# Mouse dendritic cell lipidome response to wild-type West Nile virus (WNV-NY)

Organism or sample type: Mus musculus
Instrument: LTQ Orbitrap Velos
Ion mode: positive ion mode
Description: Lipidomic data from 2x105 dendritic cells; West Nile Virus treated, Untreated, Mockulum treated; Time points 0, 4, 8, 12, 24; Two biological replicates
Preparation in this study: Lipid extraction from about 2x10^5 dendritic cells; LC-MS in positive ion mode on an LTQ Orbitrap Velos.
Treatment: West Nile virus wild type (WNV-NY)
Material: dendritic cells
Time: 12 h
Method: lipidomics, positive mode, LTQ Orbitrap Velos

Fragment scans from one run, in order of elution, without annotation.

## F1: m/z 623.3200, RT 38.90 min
{"peaks": [[623.3234,100.0],[434.1616,19.1],[433.1583,10.5],[435.1641,9.8],[378.0981,2.4],[147.1182,2.3],[245.0001,2.2],[377.0952,1.9],[148.1216,1.6],[295.1124,1.3],[296.1150,1.0],[379.0985,0.9],[189.1658,0.9],[190.1691,0.9],[321.0330,0.8],[510.1926,0.7],[322.0349,0.6],[246.0029,0.6],[239.0492,0.6],[567.2586,0.5],[566.2552,0.5],[133.1021,0.5]]}

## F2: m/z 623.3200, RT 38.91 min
{"peaks": [[567.3107,100.0],[434.1799,48.2],[417.1867,39.8],[511.2268,36.6],[566.3629,33.3],[433.2007,31.5],[510.2595,23.7],[435.2030,13.8],[336.1686,12.3],[337.2225,7.8],[272.2167,7.2],[273.2473,7.1],[335.1432,6.9],[509.2896,6.1],[454.2102,5.8],[271.2376,5.8],[361.1167,5.6],[280.1024,5.4],[242.1682,5.1],[377.1031,5.1],[279.1395,5.0],[241.2145,4.8]]}

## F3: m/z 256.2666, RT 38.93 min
{"peaks": [[239.1344,100.0],[142.1826,79.0],[238.1953,70.2],[116.1334,52.3],[200.1252,46.8],[172.1470,43.0],[121.0287,39.5],[196.1511,38.4],[234.1794,34.0],[213.1000,27.6],[241.2669,24.5],[128.1343,22.8],[146.1821,19.8],[81.0345,15.8],[71.0885,15.3],[144.1456,15.3],[169.0920,15.0],[158.1983,14.6],[95.0998,14.0],[199.1115,6.2]]}

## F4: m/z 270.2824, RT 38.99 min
{"peaks": [[158.2074,100.0],[270.2839,56.9],[252.2285,38.5],[215.1526,26.2],[199.1888,12.4],[210.1150,11.7],[262.1485,10.1],[238.2900,10.1],[234.1920,8.5],[196.9712,8.2],[253.2249,7.6],[158.9346,7.1],[191.0855,6.9],[220.1118,5.3],[157.0843,5.1],[187.0746,4.6],[225.0408,4.6],[242.0775,3.6],[225.9876,3.6],[228.1985,3.3],[243.1458,3.3],[124.1117,3.1]]}

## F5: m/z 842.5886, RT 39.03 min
{"peaks": [[824.8420,100.0],[825.6206,48.0],[766.4875,31.8],[572.4596,29.8],[417.3441,28.7],[705.9730,23.5],[537.3314,23.0],[757.6046,22.9],[657.7125,22.5],[665.6422,21.6],[307.2022,19.4],[613.7061,18.7],[319.3954,18.4],[623.1403,17.2],[799.5736,17.2],[812.9849,17.0],[624.1478,16.3],[738.3658,16.2],[754.2618,16.1],[809.3931,16.0],[482.8220,15.4],[672.5670,15.3]]}

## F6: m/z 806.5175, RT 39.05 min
{"peaks": [[806.5161,100.0],[370.1778,17.7],[588.3474,12.6],[184.0753,6.0],[152.0083,4.9],[219.1767,3.8],[241.1588,3.3]]}

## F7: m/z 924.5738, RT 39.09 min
{"peaks": [[907.8807,100.0],[862.5575,76.8],[360.1505,66.2],[706.4352,62.5],[643.1235,51.3],[644.3628,47.5],[577.4408,41.0],[864.5952,39.5],[570.5873,38.9],[598.6552,37.2],[532.2937,34.3],[888.4270,32.6],[288.2864,30.2],[768.8217,29.0]]}

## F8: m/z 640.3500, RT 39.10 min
{"peaks": [[584.3058,100.0],[355.1973,86.9],[354.1945,59.0],[584.2285,36.8],[583.3000,35.3],[356.2003,34.4],[528.2432,22.4],[353.1903,20.3],[165.0324,13.9],[528.1774,13.0],[527.2371,12.8],[167.0370,8.6],[339.0318,6.8],[262.9469,6.5],[433.1619,6.4],[113.1092,6.0],[226.0244,5.5],[319.7188,5.4]]}

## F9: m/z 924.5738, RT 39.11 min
{"peaks": [[906.4263,100.0],[883.7057,72.0],[394.1693,59.9],[868.5764,58.5],[642.5215,55.2],[907.3524,51.7],[643.4261,49.1],[908.3944,46.2],[470.5539,41.8],[543.4334,38.8],[672.4695,38.8],[633.6162,38.3],[870.1204,35.9],[456.2348,32.6],[881.8617,32.1],[886.4386,31.2],[485.7646,30.4],[559.3407,26.1],[529.4212,24.5],[758.3905,23.5],[507.3331,21.5],[536.6636,21.2]]}

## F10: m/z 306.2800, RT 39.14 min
{"peaks": [[288.2682,100.0],[289.2477,32.7],[247.2036,24.9],[177.1658,13.1],[301.2554,12.0],[190.1435,9.8],[298.0941,9.3],[223.1050,8.6],[154.0105,7.8],[236.0623,6.9],[297.3654,6.4],[264.2210,6.1],[232.2920,5.8],[260.2041,5.7],[278.1928,5.7],[151.0137,5.5],[242.1756,4.9],[191.1879,3.9],[117.0020,3.5]]}

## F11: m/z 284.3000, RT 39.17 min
{"peaks": [[267.2613,100.0],[249.2828,48.2],[97.1345,7.3],[114.1078,7.0],[123.1068,7.0],[171.1959,5.0],[144.1448,4.9],[125.1254,4.7],[138.1614,4.4],[242.2742,3.9],[241.2886,3.7],[185.1894,3.6],[178.1542,3.5],[150.1850,3.5],[268.0153,3.2],[222.8592,3.2],[256.2751,3.2],[214.2664,2.8],[137.0692,2.7],[111.1029,2.4],[192.2101,2.4],[227.2346,2.4]]}

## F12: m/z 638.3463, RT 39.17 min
{"peaks": [[638.3526,100.0],[582.2962,64.6],[354.1943,49.0],[353.1909,47.4],[581.2888,24.5],[526.2333,13.2],[165.0327,12.9],[525.2235,8.0],[297.1282,6.6],[241.0649,6.0],[526.1677,5.2],[298.1317,4.5],[393.0873,2.9],[242.0692,2.5],[394.0950,1.9],[229.1020,1.6],[166.0356,1.4]]}
